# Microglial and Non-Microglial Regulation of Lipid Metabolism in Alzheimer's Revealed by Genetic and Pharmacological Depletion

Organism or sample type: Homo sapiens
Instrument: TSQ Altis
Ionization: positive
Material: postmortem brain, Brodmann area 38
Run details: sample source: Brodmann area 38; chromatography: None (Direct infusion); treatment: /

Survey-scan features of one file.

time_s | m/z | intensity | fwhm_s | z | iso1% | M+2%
41 | 542.1 | 2.0e5 | 6 | - | - | -
41 | 546.9 | 1.9e5 | 4 | - | - | -
41 | 354.1 | 1.9e5 | 5 | - | - | -
41 | 453.2 | 1.9e5 | 3 | 1 | 44 | -
41 | 487.2 | 1.9e5 | 4 | - | - | -
41 | 504.3 | 1.3e5 | 6 | - | - | -
41 | 549.1 | 1.3e5 | 10 | - | - | -
41 | 372.2 | 1.1e5 | 3 | - | - | -
41 | 477.2 | 1.1e5 | 3 | - | - | -
41 | 498.4 | 1.1e5 | 6 | - | - | -
41 | 402.3 | 1.0e5 | 6 | - | - | -
41 | 533.0 | 9.8e4 | 6 | - | - | -
41 | 378.2 | 9.4e4 | 3 | - | - | -
41 | 492.3 | 9.2e4 | 8 | - | - | -
42 | 335.1 | 8.5e5 | 6 | - | - | -
42 | 323.1 | 7.7e5 | 3 | - | - | -
42 | 322.1 | 7.5e5 | 4 | - | - | -
42 | 329.2 | 6.9e5 | 6 | 1 | 23 | -
42 | 328.2 | 5.1e5 | 6 | - | - | -
42 | 343.1 | 4.5e5 | 6 | 1 | 33 | -
42 | 331.1 | 3.6e5 | 6 | - | - | -
42 | 341.1 | 3.1e5 | 6 | - | - | -
42 | 598.6 | 2.5e5 | 5 | - | - | -
42 | 345.1 | 1.9e5 | 6 | - | - | -
42 | 346.2 | 1.5e5 | 6 | - | - | -
42 | 579.0 | 1.3e5 | 11 | - | - | -
43 | 201.0 | 9.3e5 | 3 | 1 | 14 | -
43 | 218.0 | 8.7e5 | 3 | - | - | -
43 | 243.0 | 8.6e5 | 4 | - | - | -
43 | 207.1 | 8.5e5 | 3 | 1 | 18 | -
43 | 209.0 | 7.8e5 | 3 | - | - | -
43 | 251.1 | 7.8e5 | 3 | 1 | 27 | -
43 | 232.1 | 5.8e5 | 4 | - | - | -
43 | 237.1 | 5.6e5 | 4 | - | - | -
43 | 216.1 | 5.5e5 | 3 | - | - | -
43 | 244.1 | 4.0e5 | 3 | - | - | -
43 | 339.1 | 3.6e5 | 6 | - | - | -
43 | 231.0 | 3.5e5 | 2 | - | - | -
43 | 250.1 | 3.5e5 | 4 | - | - | -
43 | 206.0 | 3.3e5 | 3 | - | - | -
43 | 200.2 | 2.7e5 | 3 | - | - | -
43 | 228.1 | 2.4e5 | 2 | - | - | -
43 | 210.0 | 2.0e5 | 3 | - | - | -
43 | 248.1 | 1.5e5 | 3 | - | - | -
43 | 587.0 | 1.1e5 | 10 | - | - | -
44 | 264.1 | 3.0e6 | 4 | 1 | 29 | 9
44 | 239.1 | 2.3e6 | 3 | 1 | 15 | -
44 | 223.1 | 1.1e6 | 3 | 1 | 14 | -
44 | 257.1 | 1.1e6 | 3 | 1 | 15 | -
44 | 267.1 | 1.0e6 | 3 | - | - | -
44 | 269.0 | 9.2e5 | 3 | - | - | -
44 | 457.2 | 9.1e5 | 3 | 1 | 12 | 14
44 | 219.1 | 8.7e5 | 2 | - | - | -
44 | 241.0 | 8.0e5 | 3 | - | - | -
44 | 246.1 | 7.7e5 | 3 | - | - | -
44 | 235.0 | 7.2e5 | 3 | 1 | 15 | -
44 | 297.1 | 6.8e5 | 6 | - | - | -
44 | 227.1 | 6.8e5 | 2 | - | - | -
44 | 283.1 | 6.5e5 | 5 | - | - | -
44 | 253.1 | 6.4e5 | 3 | 1 | 29 | -
44 | 230.1 | 5.8e5 | 4 | - | - | -
44 | 259.1 | 5.3e5 | 3 | 1 | 20 | -
44 | 221.0 | 5.3e5 | 3 | - | - | -
44 | 306.1 | 5.0e5 | 6 | - | - | -
44 | 303.1 | 4.8e5 | 3 | - | - | -
44 | 220.0 | 4.8e5 | 3 | - | - | -
44 | 313.1 | 4.7e5 | 3 | 1 | 18 | -
44 | 242.1 | 4.5e5 | 2 | - | - | -
44 | 255.1 | 4.2e5 | 3 | 1 | 30 | -
44 | 286.1 | 4.0e5 | 3 | - | - | -
44 | 247.1 | 3.7e5 | 3 | - | - | -
44 | 312.2 | 3.2e5 | 6 | - | - | -
44 | 291.2 | 3.1e5 | 6 | - | - | -
44 | 287.1 | 2.9e5 | 8 | - | - | -
44 | 315.1 | 2.6e5 | 5 | - | - | -
44 | 274.1 | 2.4e5 | 3 | - | - | -
44 | 282.1 | 2.2e5 | 3 | - | - | -
44 | 320.1 | 2.1e5 | 3 | - | - | -
44 | 510.3 | 2.0e5 | 8 | - | - | -
44 | 520.4 | 2.0e5 | 3 | - | - | -
44 | 507.3 | 2.0e5 | 4 | - | - | -
44 | 226.0 | 1.9e5 | 2 | - | - | -
44 | 395.2 | 1.9e5 | 7 | - | - | -
44 | 508.3 | 1.7e5 | 4 | - | - | -
44 | 238.1 | 1.7e5 | 3 | - | - | -
44 | 222.0 | 1.5e5 | 3 | - | - | -
44 | 509.2 | 1.5e5 | 5 | - | - | -
44 | 443.2 | 1.4e5 | 3 | - | - | -
44 | 550.5 | 1.4e5 | 8 | - | - | -
44 | 384.2 | 1.2e5 | 7 | - | - | -
44 | 318.1 | 9.7e4 | 5 | - | - | -
45 | 381.1 | 1.2e6 | 5 | 1 | 17 | 19
45 | 369.3 | 1.1e6 | 3 | 1 | 15 | 19
45 | 377.2 | 3.6e5 | 4 | 1 | 20 | -
45 | 364.2 | 2.9e5 | 3 | - | - | -
45 | 380.2 | 2.3e5 | 3 | - | - | -
45 | 391.1 | 1.9e5 | 8 | - | - | -
45 | 388.3 | 1.8e5 | 3 | - | - | -
45 | 385.2 | 1.7e5 | 4 | - | - | -
45 | 373.1 | 1.6e5 | 4 | 1 | 39 | -
45 | 389.2 | 1.3e5 | 3 | - | - | -
45 | 397.2 | 1.3e5 | 4 | - | - | -
45 | 497.3 | 1.2e5 | 3 | - | - | -
45 | 433.2 | 1.2e5 | 3 | - | - | -
45 | 392.3 | 1.2e5 | 3 | - | - | -
45 | 583.7 | 1.1e5 | 5 | - | - | -
45 | 372.2 | 9.7e4 | 3 | - | - | -
45 | 434.2 | 8.9e4 | 3 | - | - | -
46 | 455.3 | 1.6e6 | 3 | 1 | 18 | -
46 | 325.1 | 5.6e5 | 3 | - | - | -
46 | 340.3 | 4.5e5 | 6 | - | - | -
46 | 414.2 | 2.7e5 | 4 | - | - | -
46 | 454.3 | 2.2e5 | 4 | - | - | -
46 | 376.2 | 2.1e5 | 3 | - | - | -
46 | 334.2 | 1.6e5 | 6 | - | - | -
46 | 415.2 | 1.5e5 | 4 | - | - | -
46 | 336.1 | 1.5e5 | 6 | - | - | -
46 | 324.2 | 1.5e5 | 3 | - | - | -
46 | 499.2 | 1.3e5 | 5 | - | - | -
46 | 460.2 | 1.3e5 | 4 | 1 | 48 | -
46 | 511.4 | 1.1e5 | 6 | - | - | -
46 | 555.6 | 9.0e4 | 9 | - | - | -
47 | 293.1 | 2.6e6 | 3 | 1 | 10 | -
47 | 225.0 | 9.6e5 | 3 | - | - | -
47 | 211.0 | 7.1e5 | 3 | - | - | -
47 | 292.2 | 4.5e5 | 4 | - | - | -
47 | 307.1 | 4.0e5 | 6 | - | - | -
47 | 212.1 | 3.6e5 | 3 | - | - | -
47 | 210.0 | 2.6e5 | 3 | - | - | -
47 | 582.1 | 1.1e5 | 10 | - | - | -
47 | 597.8 | 1.5e5 | 14 | - | - | -
48 | 548.3 | 3.8e5 | 8 | - | - | -
48 | 545.3 | 2.4e5 | 8 | - | - | -
48 | 522.3 | 2.2e5 | 5 | - | - | -
48 | 580.1 | 2.1e5 | 6 | - | - | -
48 | 570.3 | 2.1e5 | 11 | - | - | -
48 | 591.3 | 1.9e5 | 16 | - | - | -
48 | 542.9 | 1.8e5 | 3 | - | - | -
48 | 571.3 | 1.6e5 | 6 | - | - | -
48 | 540.2 | 1.4e5 | 6 | - | - | -
48 | 539.7 | 8.9e4 | 5 | - | - | -
49 | 253.1 | 7.2e5 | 3 | - | - | -
49 | 266.1 | 2.8e5 | 3 | - | - | -
49 | 596.1 | 2.5e5 | 5 | - | - | -
49 | 252.1 | 2.3e5 | 3 | - | - | -
49 | 274.1 | 1.7e5 | 3 | - | - | -
49 | 597.0 | 1.7e5 | 4 | - | - | -
49 | 589.8 | 1.5e5 | 5 | - | - | -
49 | 400.0 | 8.9e4 | 7 | - | - | -
50 | 333.2 | 1.8e6 | 3 | 1 | 10 | -
50 | 327.2 | 1.7e6 | 3 | 1 | 28 | -
50 | 311.1 | 9.7e5 | 3 | - | - | -
50 | 297.1 | 7.5e5 | 3 | - | - | -
50 | 348.2 | 7.5e5 | 3 | - | - | -
50 | 309.1 | 6.7e5 | 3 | - | - | -
50 | 363.2 | 6.5e5 | 3 | - | - | -
50 | 319.1 | 6.4e5 | 3 | - | - | -
50 | 361.2 | 6.2e5 | 3 | 1 | 26 | -
50 | 340.3 | 5.1e5 | 3 | - | - | -
50 | 307.1 | 4.9e5 | 5 | 1 | 15 | -
50 | 320.1 | 4.8e5 | 3 | - | - | -
50 | 303.2 | 4.7e5 | 3 | - | - | -
50 | 318.1 | 4.7e5 | 3 | - | - | -
50 | 322.1 | 4.5e5 | 3 | - | - | -
50 | 343.1 | 4.4e5 | 3 | - | - | -
50 | 313.1 | 4.4e5 | 3 | - | - | -
50 | 306.1 | 4.3e5 | 7 | - | - | -
50 | 339.1 | 4.2e5 | 3 | - | - | -
50 | 312.2 | 4.1e5 | 3 | - | - | -
50 | 302.1 | 4.1e5 | 3 | - | - | -
50 | 341.2 | 3.9e5 | 3 | 1 | 22 | -
50 | 323.1 | 3.9e5 | 3 | 1 | 18 | -
50 | 317.1 | 3.8e5 | 3 | - | - | -
50 | 294.2 | 3.6e5 | 3 | - | - | -
50 | 325.1 | 3.4e5 | 3 | - | - | -
50 | 357.0 | 3.0e5 | 3 | 1 | 27 | -
50 | 331.1 | 3.0e5 | 3 | - | - | -
50 | 310.1 | 2.9e5 | 3 | - | - | -
50 | 300.2 | 2.2e5 | 3 | - | - | -
50 | 502.3 | 2.2e5 | 7 | - | - | -
50 | 501.4 | 2.1e5 | 3 | - | - | -
50 | 359.2 | 2.0e5 | 3 | - | - | -
50 | 345.1 | 1.9e5 | 3 | - | - | -
50 | 371.2 | 1.8e5 | 3 | - | - | -
50 | 346.2 | 1.7e5 | 3 | - | - | -
50 | 370.3 | 1.6e5 | 3 | - | - | -
50 | 392.3 | 1.4e5 | 3 | - | - | -
50 | 330.1 | 1.4e5 | 3 | - | - | -
50 | 411.1 | 1.4e5 | 4 | - | - | -
50 | 336.1 | 1.3e5 | 3 | - | - | -
50 | 374.2 | 1.1e5 | 3 | - | - | -
50 | 352.2 | 9.9e4 | 3 | - | - | -
50 | 506.4 | 8.8e4 | 3 | - | - | -
50 | 372.2 | 8.3e4 | 4 | - | - | -
50 | 568.7 | 8.0e4 | 8 | - | - | -
51 | 519.3 | 6.2e5 | 5 | 1 | 29 | -
51 | 515.3 | 5.0e5 | 3 | - | - | -
51 | 510.3 | 4.2e5 | 3 | 1 | 29 | 22
51 | 516.2 | 3.4e5 | 3 | - | - | -
51 | 529.4 | 2.6e5 | 9 | - | - | -
